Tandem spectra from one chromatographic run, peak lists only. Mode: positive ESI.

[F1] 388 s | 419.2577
strong (>30%): 163.0729 105.0319
medium (5-30%): 149.0233 417.1864 177.1076 136.1197 164.0783 240.0919 371.2021 200.1303 376.2138 119.0856 106.0384 230.2266

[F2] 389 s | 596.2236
strong (>30%): 163.0740 149.0576 105.0315
medium (5-30%): 221.1161 341.0986 193.0838 164.0775 369.1244 399.1433 150.0596 194.0863 342.1034
weak (<5%): 106.0360 222.1192

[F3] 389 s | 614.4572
strong (>30%): 319.2200 597.4568 612.4654 415.2532 133.0810 155.0971 595.4258 177.1090 582.3483
medium (5-30%): 337.1001 598.4573 117.0872 161.1151 595.3880

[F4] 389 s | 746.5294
strong (>30%): 133.0828 177.1105 221.1359 117.0891 744.5470 265.1608 729.5404 233.1708 204.1526 166.1274
medium (5-30%): 276.1480 743.4297 309.1705 360.4183

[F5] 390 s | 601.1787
strong (>30%): 365.1335 233.0754 105.0302 163.0726 177.1104
medium (5-30%): 221.1377 261.1048 164.0769 133.0847 502.8121 150.0626 146.0929 149.0575 366.1357

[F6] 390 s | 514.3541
strong (>30%): 505.8598 506.3639 512.3183 508.3401 289.1529 133.0834 227.1179 506.8754
medium (5-30%): 406.2523 245.1345 508.8347 506.6672 512.8270 385.9592

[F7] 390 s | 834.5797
strong (>30%): 817.5967 117.0884 133.0848 175.1322 215.1249 108.0867 353.2153 177.1110 265.1623 397.2374 327.7526 166.0839 190.1179 229.8059

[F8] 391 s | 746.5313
strong (>30%): 177.1096 133.0845 117.0888 221.1344 729.5322 483.3659 175.1317 108.0834 124.0789 265.1602
medium (5-30%): 199.1231 233.1755 190.1157 484.3677

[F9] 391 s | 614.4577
strong (>30%): 597.4550 415.2559 612.4619 177.1087
medium (5-30%): 265.1596 598.4535 221.1331 337.1040 133.0823 111.1138 155.0983 315.2824 599.4581 612.3833

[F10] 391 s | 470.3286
strong (>30%): 461.8365 462.3347 464.3148
medium (5-30%): 370.7380 468.2946 465.3163 373.2074 451.3551 124.0770 362.2197 453.3210 221.1427 105.0358 355.2097

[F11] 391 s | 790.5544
strong (>30%): 177.1105 133.0843 773.5604 221.1374 166.1326 175.1330 117.0892 774.5596 233.1753 102.0640 124.0792 176.1317 323.2332 115.0694

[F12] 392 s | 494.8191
strong (>30%): 492.3618 483.8452 484.3495 492.8619
medium (5-30%): 486.3217 395.2255 406.2423 486.8275 221.1370 384.2342 493.2953 124.0822 484.8398 168.1065

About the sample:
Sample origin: Homo sapiens
Mass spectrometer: maXis
Material: skin swab
Dataset: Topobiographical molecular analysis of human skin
